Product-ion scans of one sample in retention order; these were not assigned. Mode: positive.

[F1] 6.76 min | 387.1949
strong (>30%): 175.0140 331.1308
medium (5-30%): 275.0694 231.0762 227.0445 101.0561 332.1339 176.0151 83.0460 123.0400 98.9829
weak (<5%): 133.0973 147.1145 109.0970 157.0123

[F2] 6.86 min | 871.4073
strong (>30%): 437.1952 453.1685
medium (5-30%): 438.1996 454.1708 137.0546 455.1717 329.1610 269.1421 455.2224 439.1865 119.0810 295.0957
weak (<5%): 123.0415 193.0836

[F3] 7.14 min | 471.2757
strong (>30%): 173.0949 147.0786 225.1277 171.0794 226.1344 121.0625 453.2660 305.1544 323.1649 263.1445 265.1592
medium (5-30%): 227.1432 277.1598 295.1714 135.0781 159.0786 223.1124 237.1270 211.1094 185.0948 264.1500 235.1117 95.0824 148.0827 251.1410 239.1431 249.1256 454.2665

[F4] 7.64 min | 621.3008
strong (>30%): 540.0065 191.0660 558.0181 283.0162 477.9954 195.0971 323.1540 155.1078 179.0609

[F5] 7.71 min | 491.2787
strong (>30%): 184.0719 104.1037
medium (5-30%): 124.9978 86.0931
weak (<5%): 313.2726 478.3286 258.1105

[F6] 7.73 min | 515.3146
strong (>30%): 459.2499 104.1033 313.2755
medium (5-30%): 460.2557 146.9792 86.0923 478.3326 314.2779
weak (<5%): 184.0732 415.2209

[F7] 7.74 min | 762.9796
strong (>30%): 104.1037 459.2488 518.3235
medium (5-30%): 515.3156 460.2536 519.3266 184.0730 478.3251 515.8135 496.3398 313.2723 86.0926 105.1071 516.3135 486.2769
weak (<5%): 485.7816 534.2925 510.3625 314.2768 479.3378 461.2510 137.0581

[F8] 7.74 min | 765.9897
strong (>30%): 104.1034 459.2522 518.3243
medium (5-30%): 184.0721 460.2523 515.3119 496.3428 519.3264 478.3285 515.8179 313.2708 486.2756 86.0905 516.3106 485.7766 146.9794
weak (<5%): 479.2623 359.1803 479.3405 449.1959 461.2580 314.2826 497.3364 105.1049 237.1029 762.9838 520.3365 240.0947

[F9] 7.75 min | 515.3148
strong (>30%): 459.2506 104.1031
medium (5-30%): 313.2763 460.2532 146.9796 86.0918 478.3267 184.0726
weak (<5%): 415.2242 162.9468 314.2761

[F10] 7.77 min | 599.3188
strong (>30%): 339.2912
medium (5-30%): 340.2958 155.0085 98.9820 121.0989
weak (<5%): 265.2495 99.0434 335.0731 173.0182 209.0770 109.0236 123.0376 97.0978 69.0651 323.1443

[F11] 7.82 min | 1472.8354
strong (>30%): 610.3231 609.3354 611.3236 496.2472
medium (5-30%): 497.2385 770.9417 328.1602 396.2206 329.1447 593.3054 592.3147 771.4283 581.3339 498.2487 214.1185 744.4694 834.9968 820.4594 485.2735 544.3400 169.0952 104.1029 737.4180 907.4940 582.3346 819.4851 945.5109 283.1443

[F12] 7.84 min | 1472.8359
strong (>30%): 610.3243 609.3373
medium (5-30%): 497.2394 611.3257 496.2537 328.1644 396.2258 770.9405 592.3151 426.1970 582.3313 329.1469 907.4877 819.4719 771.4408 593.2964 612.3256 282.1826 820.4648 485.2727 498.2306
weak (<5%): 214.1190 906.5042 581.3469 397.2168 835.4932 908.5019 1167.2004

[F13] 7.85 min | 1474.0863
strong (>30%): 610.3228 609.3358 497.2411 611.3236
medium (5-30%): 496.2519 770.9368 214.1212 498.2437 612.3271 328.1633 282.1798 396.2225 592.3164 329.1493 426.2039 907.4986 593.2979 771.4325 820.4650 945.5164 582.3276 834.9933 906.5090 819.4708 404.2562
weak (<5%): 771.9366 1167.1925 737.4283

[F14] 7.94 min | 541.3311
strong (>30%): 485.2650 104.1033
medium (5-30%): 146.9800 339.2881 486.2665 86.0925 123.0403 184.0718
weak (<5%): 441.2391 295.1539 340.2951 279.1189 195.0724

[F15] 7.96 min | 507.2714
strong (>30%): 195.0017 507.2712 313.2749 184.0728 176.9910
medium (5-30%): 433.2270 314.2783 269.0388 415.2240 104.1022 97.0612 315.2795 124.9972 105.1062 279.1227 489.2566 81.0648

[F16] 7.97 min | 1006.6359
strong (>30%): 522.3563 184.0724 523.3624
medium (5-30%): 104.1019 585.1938 523.2388 529.2509 823.4226 364.9767 437.2040 313.2751 524.3716 237.1053 480.3527 507.2683 485.2637 504.3404

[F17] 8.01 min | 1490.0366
strong (>30%): 486.2369 682.3558 458.2449 169.1326
medium (5-30%): 819.4677 683.3552 373.1502 583.2933 668.3602 654.3574 487.2425 282.1836 655.3624 770.9355 684.3578 538.2944 459.2424 835.4852 396.2260 1205.6486 864.4827 555.2767 86.0951 842.4673 1486.8782 1091.6089 517.3353 650.3323

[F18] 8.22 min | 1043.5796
strong (>30%): 533.2859
medium (5-30%): 534.2876 195.0019 339.2882 340.2948 555.2695
weak (<5%): 535.2855 530.3569 176.9921

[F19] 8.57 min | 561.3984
strong (>30%): 561.3983
medium (5-30%): 123.0386 125.0593 101.0553 559.3167 99.0388 251.1313 221.1188

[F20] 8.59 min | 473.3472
strong (>30%): 473.3462
weak (<5%): 123.0406 125.0702

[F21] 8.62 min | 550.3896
strong (>30%): 184.0717 104.1030
medium (5-30%): 550.3868 123.0384 124.9963 185.0754 86.0913 258.1032 123.0772 237.1144
weak (<5%): 367.3229 137.0549 368.3265 209.0808

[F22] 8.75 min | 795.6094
strong (>30%): 184.0723
medium (5-30%): 304.2988 606.5518
weak (<5%): 237.1083 305.3082 123.0388 607.5601

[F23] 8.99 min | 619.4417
strong (>30%): 619.4410
weak (<5%): 540.0017 351.9631 137.0529 255.1215 123.0357 319.1769 558.0193 213.1160 223.0891

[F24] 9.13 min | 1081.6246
strong (>30%): 523.3064
medium (5-30%): 323.1666 524.3098 305.1559 393.2085 411.2175 147.0784 277.1600 324.1673 173.0944 541.3205 341.1785 295.1747 307.1666 227.1405 281.1539 263.1428 184.0722 306.1614 223.1120 342.1769
weak (<5%): 435.2563 436.2567 325.1743 239.1396 279.1366 171.0845 326.1820

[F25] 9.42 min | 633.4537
strong (>30%): 633.4576
medium (5-30%): 123.0396 181.0827 197.0782 223.0898 179.0662 195.0978 313.1595 197.1141 225.1157 251.1268 221.1059

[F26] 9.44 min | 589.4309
strong (>30%): 589.4291
medium (5-30%): 123.0378 181.0825 183.0656 197.0772
weak (<5%): 223.1014 193.0815 221.0780 361.2764 323.1584 319.2340

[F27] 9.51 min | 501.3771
strong (>30%): 501.3768
medium (5-30%): 123.0383 137.0566
weak (<5%): 255.1268 197.0809 237.1084

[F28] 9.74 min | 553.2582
strong (>30%): 553.2564
medium (5-30%): 419.1830 237.1142 123.0402 309.1637 307.1587 177.0885 295.1499 223.0967 121.0587 235.1351 99.0405 295.1172 323.1466 550.6374 137.0543 251.1243 291.1574 551.6352 181.0831
weak (<5%): 367.2041 267.1254 255.1184 95.0824 253.1048

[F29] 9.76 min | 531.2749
strong (>30%): 119.0823
medium (5-30%): 133.0625 120.0855 123.0391 237.1116 135.0806 91.0471
weak (<5%): 137.0538 97.0605 121.0608 99.0383 129.0490 111.0426 134.0654

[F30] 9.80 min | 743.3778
strong (>30%): 184.0727
medium (5-30%): 123.0375 209.0782 237.1095 137.0540 195.0968 124.9973 353.1984 253.1028 193.0810 255.1156 139.0741 251.1287 327.1770 197.0805 239.0861 97.0603 181.0825 605.5524 267.1292 279.1222 365.1972 311.1460 365.1559 599.4958

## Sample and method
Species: Homo sapiens
Instrument: maXis
Material: sputum
Extract: ethyl acetate and methanol
Method: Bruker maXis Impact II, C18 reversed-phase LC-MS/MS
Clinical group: cystic fibrosis
Data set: Longitudinal CF Sputum Samples
Keywords: Cystic Fibrosis
Accession: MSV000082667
